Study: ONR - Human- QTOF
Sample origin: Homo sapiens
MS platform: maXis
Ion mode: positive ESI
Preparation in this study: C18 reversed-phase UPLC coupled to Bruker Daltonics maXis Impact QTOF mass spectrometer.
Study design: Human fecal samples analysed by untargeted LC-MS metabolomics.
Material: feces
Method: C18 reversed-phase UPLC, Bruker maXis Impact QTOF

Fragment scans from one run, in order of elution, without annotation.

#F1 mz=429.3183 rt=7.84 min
429.3188 | 100%
357.2314 | 14%
339.2178 | 13%
311.2946 | 10%
340.2260 | 9%
165.0907 | 8%
321.2140 | 7%
345.2330 | 5%
375.2430 | 4%
358.2359 | 4%

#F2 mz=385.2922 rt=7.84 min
385.2926 | 100%
324.3282 | 21%
339.2188 | 19%
321.2101 | 11%
357.2300 | 8%
325.3300 | 7%
322.2179 | 5%
345.2352 | 5%
340.2288 | 4%

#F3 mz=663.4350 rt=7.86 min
661.3949 | 100%
345.2358 | 80%
661.4686 | 77%
605.4256 | 48%
163.1483 | 44%

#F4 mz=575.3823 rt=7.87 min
517.3700 | 100%
518.3768 | 39%
573.3442 | 37%
345.2447 | 31%
147.1169 | 24%

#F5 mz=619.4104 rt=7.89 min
321.2395 | 100%
540.0060 | 20%
322.2428 | 19%
477.9886 | 7%
558.0146 | 7%
393.9698 | 4%
455.9879 | 3%
475.9933 | 3%

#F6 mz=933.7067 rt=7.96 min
635.4552 | 100%
343.2221 | 78%
636.4585 | 39%
355.2165 | 19%
373.2254 | 11%
637.4600 | 10%
337.2037 | 8%
356.2173 | 4%

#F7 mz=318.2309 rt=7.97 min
141.1276 | 100%
107.0845 | 80%
81.0719 | 72%
109.1020 | 67%
95.0848 | 64%
123.1160 | 60%
201.1187 | 59%
161.1304 | 51%
133.0976 | 46%
187.0656 | 44%

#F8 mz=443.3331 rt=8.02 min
443.3340 | 100%
389.1684 | 13%
315.0970 | 8%
179.0691 | 7%
165.0912 | 7%
259.0345 | 6%
287.0996 | 4%
333.1106 | 4%
390.1649 | 3%
159.1116 | 3%

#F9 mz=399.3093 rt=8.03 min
399.3081 | 100%
343.2223 | 12%
311.2928 | 11%
149.1340 | 4%
397.2713 | 4%
283.2646 | 4%

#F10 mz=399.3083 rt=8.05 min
399.3089 | 100%
311.2915 | 12%
125.0983 | 3%

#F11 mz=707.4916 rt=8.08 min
707.4924 | 100%
705.4291 | 2%
704.4119 | 2%
227.1283 | 2%
226.9536 | 1%

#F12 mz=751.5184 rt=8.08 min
751.5193 | 100%
749.4960 | 6%
749.4314 | 5%
748.4770 | 4%

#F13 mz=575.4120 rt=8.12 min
575.4130 | 100%
317.2076 | 2%
573.3595 | 1%
145.0880 | 1%
433.2318 | 1%

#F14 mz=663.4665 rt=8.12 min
663.4642 | 100%
317.2060 | 5%
661.4373 | 3%
136.0617 | 3%
661.3896 | 2%
95.0849 | 2%

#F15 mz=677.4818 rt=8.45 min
677.4825 | 100%
508.5099 | 6%
675.4337 | 5%
675.4022 | 5%

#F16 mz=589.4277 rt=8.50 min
589.4285 | 100%
587.5510 | 13%
411.3611 | 6%
519.2614 | 3%
586.3604 | 2%
412.3655 | 2%
586.0521 | 2%
537.3411 | 2%
555.3619 | 2%
587.3831 | 2%

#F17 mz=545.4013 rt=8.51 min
545.4033 | 100%
543.3469 | 2%
132.1001 | 2%
121.1006 | 1%

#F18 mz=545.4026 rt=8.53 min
545.4014 | 100%
246.1425 | 2%

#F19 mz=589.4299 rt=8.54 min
589.4296 | 100%
587.5454 | 60%
519.2645 | 11%
411.3598 | 7%
587.4348 | 7%
147.0126 | 5%
587.3502 | 5%

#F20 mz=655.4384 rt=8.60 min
655.4370 | 100%
409.1761 | 9%
652.4106 | 4%

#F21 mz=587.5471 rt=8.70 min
587.5472 | 100%
558.0166 | 10%
584.4029 | 5%

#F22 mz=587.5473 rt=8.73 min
587.5508 | 100%
121.1000 | 8%
585.3964 | 8%
584.3979 | 6%
337.2447 | 5%

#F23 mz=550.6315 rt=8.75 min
550.6295 | 100%
298.3492 | 4%
119.0870 | 2%
419.1856 | 2%
311.2907 | 2%

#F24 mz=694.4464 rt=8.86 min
694.4482 | 100%
691.4933 | 17%
692.5026 | 12%
691.4402 | 5%
133.0846 | 4%
520.5137 | 4%
349.2274 | 4%
691.4070 | 4%

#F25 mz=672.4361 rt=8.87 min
672.4362 | 100%
283.2628 | 4%
669.3635 | 3%
89.0616 | 3%
226.9556 | 3%
82.9451 | 3%

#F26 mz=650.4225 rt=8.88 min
650.4198 | 100%
647.4627 | 21%
648.4912 | 4%
648.4259 | 4%
262.9271 | 3%

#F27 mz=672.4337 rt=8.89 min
672.4356 | 100%
671.4152 | 4%

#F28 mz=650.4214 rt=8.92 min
650.4197 | 100%
647.4690 | 30%
648.4702 | 13%
411.1749 | 11%
648.4189 | 7%
197.0757 | 5%
161.1331 | 4%

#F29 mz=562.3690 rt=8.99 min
562.3681 | 100%
282.2775 | 50%
310.3105 | 35%
559.1292 | 31%
559.4214 | 19%
560.1345 | 19%
560.4218 | 14%
299.3039 | 10%
281.2991 | 10%
309.3272 | 8%

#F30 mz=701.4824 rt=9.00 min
701.4846 | 100%
306.2797 | 21%
699.4823 | 6%
307.2794 | 6%
699.4559 | 5%
699.4124 | 4%
698.4901 | 4%
607.3917 | 3%
181.0855 | 3%
237.1051 | 3%

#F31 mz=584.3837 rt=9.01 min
584.3800 | 100%
123.0379 | 12%
323.1520 | 10%

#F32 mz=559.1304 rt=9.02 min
559.1324 | 100%
357.0644 | 5%
309.2004 | 4%
223.0643 | 4%
225.0523 | 4%
301.2116 | 4%
227.0441 | 3%
80.9486 | 3%
311.2190 | 3%
557.3918 | 2%

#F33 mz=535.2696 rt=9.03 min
535.2703 | 100%
355.0671 | 20%
285.0104 | 13%
223.0629 | 11%
507.2695 | 11%
299.0618 | 9%
435.2530 | 8%
225.0417 | 7%
311.2198 | 7%
447.2151 | 5%

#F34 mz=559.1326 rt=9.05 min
559.1308 | 100%
357.0652 | 8%
301.0606 | 8%
227.0414 | 5%
305.1695 | 5%
225.0472 | 5%
557.3083 | 5%
337.2362 | 4%
333.2027 | 4%
557.2609 | 4%

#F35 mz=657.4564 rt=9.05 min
657.4557 | 100%
655.4539 | 6%
588.5421 | 5%
249.1084 | 4%
209.0775 | 4%
237.1047 | 4%
655.3936 | 3%
235.1273 | 3%

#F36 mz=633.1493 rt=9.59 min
633.1492 | 100%
357.0659 | 6%
356.0719 | 3%
299.0623 | 2%
301.0550 | 2%
223.0637 | 2%
373.0994 | 2%
361.0280 | 2%
287.0050 | 2%
285.0066 | 1%

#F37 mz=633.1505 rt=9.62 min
633.1509 | 100%
357.0685 | 9%
356.0691 | 3%
287.0096 | 3%
225.0612 | 3%
223.0647 | 2%
299.0680 | 2%
490.3607 | 2%
631.4627 | 2%
227.0424 | 2%

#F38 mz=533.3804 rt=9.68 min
533.3796 | 100%
184.8892 | 20%
531.3893 | 16%
195.1023 | 10%
339.2873 | 10%
282.2806 | 9%
137.0526 | 7%
197.0717 | 6%

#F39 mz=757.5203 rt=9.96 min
757.5161 | 100%
184.8877 | 6%
755.4708 | 5%
284.8181 | 5%
80.9497 | 5%

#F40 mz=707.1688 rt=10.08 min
707.1687 | 100%
357.0712 | 3%
355.0736 | 3%
223.0627 | 2%
361.0228 | 2%
225.0536 | 2%
430.0898 | 2%
299.0606 | 1%
301.0580 | 1%
284.8138 | 1%

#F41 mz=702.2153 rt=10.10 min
355.0682 | 100%
299.0612 | 55%
223.0642 | 46%
356.0701 | 43%
359.0286 | 36%
371.0980 | 26%
357.0703 | 25%
285.0107 | 24%
341.0192 | 24%
225.0409 | 22%

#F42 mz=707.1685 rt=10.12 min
707.1683 | 100%
357.0667 | 4%
358.0626 | 2%
223.0626 | 2%
355.0684 | 2%
224.0617 | 2%
360.0331 | 1%
301.0654 | 1%
356.0689 | 1%
431.0810 | 1%

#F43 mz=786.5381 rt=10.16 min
786.5379 | 100%
284.8102 | 11%
184.8873 | 7%
619.4879 | 7%
123.0404 | 6%
237.1093 | 6%
536.3922 | 5%

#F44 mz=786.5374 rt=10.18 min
786.5372 | 100%
284.8129 | 13%
719.5163 | 5%
342.7691 | 5%
223.1025 | 5%
783.5533 | 4%

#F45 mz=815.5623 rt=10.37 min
815.5593 | 100%
719.5133 | 12%
720.5209 | 8%
698.5392 | 7%
777.4813 | 7%
697.5370 | 6%

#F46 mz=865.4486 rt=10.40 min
697.5358 | 100%
698.5403 | 46%
699.5412 | 12%
190.9021 | 5%
323.2556 | 3%

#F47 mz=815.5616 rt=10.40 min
815.5645 | 100%
719.5180 | 12%
720.5209 | 7%
778.4799 | 6%
777.4735 | 4%
779.4878 | 4%
697.5228 | 4%
137.0581 | 4%

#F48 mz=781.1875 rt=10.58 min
781.1877 | 100%
355.0688 | 7%
357.0685 | 6%
299.0616 | 4%
223.0630 | 4%
285.0119 | 4%
356.0721 | 3%
281.0517 | 3%
359.0295 | 3%
341.0208 | 2%

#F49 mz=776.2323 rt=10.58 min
355.0692 | 100%
299.0611 | 53%
359.0291 | 38%
356.0703 | 28%
223.0633 | 27%
371.1028 | 26%
429.0889 | 25%
357.0681 | 22%
285.0114 | 17%
281.0516 | 16%

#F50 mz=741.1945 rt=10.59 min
299.0617 | 100%
341.0190 | 51%
281.0517 | 47%
359.0264 | 41%
149.0441 | 29%
415.0409 | 29%
300.0659 | 28%
239.0956 | 27%
355.0692 | 24%
225.0416 | 22%

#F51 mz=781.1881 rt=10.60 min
781.1891 | 100%
355.0747 | 7%
357.0695 | 7%
356.0717 | 6%
223.0645 | 4%
300.0637 | 4%
359.0272 | 3%
224.0657 | 3%
361.0312 | 3%
431.0890 | 3%

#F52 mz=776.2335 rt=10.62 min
355.0699 | 100%
371.1004 | 36%
299.0593 | 34%
223.0632 | 32%
356.0719 | 29%
281.0506 | 28%
359.0288 | 27%
285.0081 | 23%
429.0854 | 19%
297.0815 | 19%

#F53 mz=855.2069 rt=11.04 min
855.2065 | 100%
355.0707 | 31%
356.0699 | 26%
299.0609 | 18%
357.0670 | 14%
372.1046 | 9%
360.0261 | 9%
371.1007 | 9%
300.0641 | 8%
359.0280 | 8%

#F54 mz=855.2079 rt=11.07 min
855.2059 | 100%
355.0690 | 29%
357.0710 | 25%
356.0669 | 20%
373.0976 | 10%
360.0305 | 9%
299.0574 | 9%
359.0285 | 9%
300.0640 | 9%
301.0590 | 8%

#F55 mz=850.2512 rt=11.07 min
355.0711 | 100%
356.0710 | 40%
371.1016 | 39%
299.0624 | 39%
359.0304 | 25%
357.0657 | 21%
429.0876 | 21%
223.0636 | 19%
285.0114 | 18%
430.0880 | 17%

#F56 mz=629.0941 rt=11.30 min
629.0922 | 100%
209.0776 | 9%
627.5247 | 8%
123.0415 | 6%
235.1290 | 6%
627.4136 | 6%
325.1602 | 6%
329.1535 | 6%
571.2862 | 6%
107.9643 | 5%

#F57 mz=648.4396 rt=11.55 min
648.4386 | 100%
80.9478 | 6%
645.4918 | 6%
123.0406 | 6%
216.9224 | 5%
311.1461 | 5%
90.9773 | 5%
645.6880 | 4%
132.9859 | 4%
209.0792 | 4%

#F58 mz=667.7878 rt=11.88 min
667.7895 | 100%
311.2929 | 11%
132.9864 | 4%
181.0840 | 4%
195.0983 | 4%
283.1164 | 3%
226.9518 | 3%
664.4768 | 3%
162.9960 | 3%
665.5762 | 3%

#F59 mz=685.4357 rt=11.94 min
685.4360 | 100%

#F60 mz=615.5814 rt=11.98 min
615.5793 | 100%
613.5596 | 8%
158.9648 | 5%
181.0802 | 3%
197.0800 | 3%
559.5099 | 3%
255.1201 | 3%
613.3774 | 2%
226.9507 | 2%
147.0108 | 2%

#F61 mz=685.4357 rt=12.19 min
685.4340 | 100%
226.9515 | 6%
683.4223 | 5%
158.9627 | 4%
137.0576 | 4%
123.0425 | 3%
181.0869 | 3%
343.2205 | 3%
193.0845 | 3%
197.0795 | 3%

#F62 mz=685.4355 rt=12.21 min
685.4368 | 100%
683.4241 | 4%
271.1204 | 3%
216.9191 | 3%
683.3698 | 3%
263.1227 | 2%
209.0791 | 2%
195.0957 | 2%

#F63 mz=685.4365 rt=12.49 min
685.4348 | 100%
226.9477 | 8%
209.0763 | 6%
683.4356 | 6%
158.9658 | 5%
217.1022 | 5%
223.0929 | 4%
221.1166 | 4%
132.9867 | 4%
683.3597 | 4%

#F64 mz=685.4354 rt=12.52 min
685.4385 | 100%
683.4331 | 15%
226.9495 | 11%
123.0410 | 8%
237.1082 | 7%
209.0804 | 7%
163.0750 | 6%
683.5557 | 6%
184.8867 | 4%

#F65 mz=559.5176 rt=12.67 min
559.5177 | 100%
158.9613 | 13%
181.0871 | 11%
90.9761 | 10%
239.1239 | 10%
557.3980 | 9%
123.0426 | 9%
209.0791 | 7%
557.2922 | 6%
195.1001 | 6%

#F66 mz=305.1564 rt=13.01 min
305.1562 | 100%
303.1413 | 13%
212.2316 | 5%

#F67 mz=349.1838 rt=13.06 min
349.1832 | 100%
347.1697 | 15%
123.0422 | 6%
181.0829 | 5%
347.2153 | 5%
277.1770 | 4%
158.9654 | 4%

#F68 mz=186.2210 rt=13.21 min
116.9718 | 100%
126.9673 | 40%
118.9670 | 33%
98.9614 | 24%
128.9637 | 16%
148.9610 | 12%
114.9565 | 11%
117.9771 | 10%
100.9564 | 7%
99.9695 | 6%
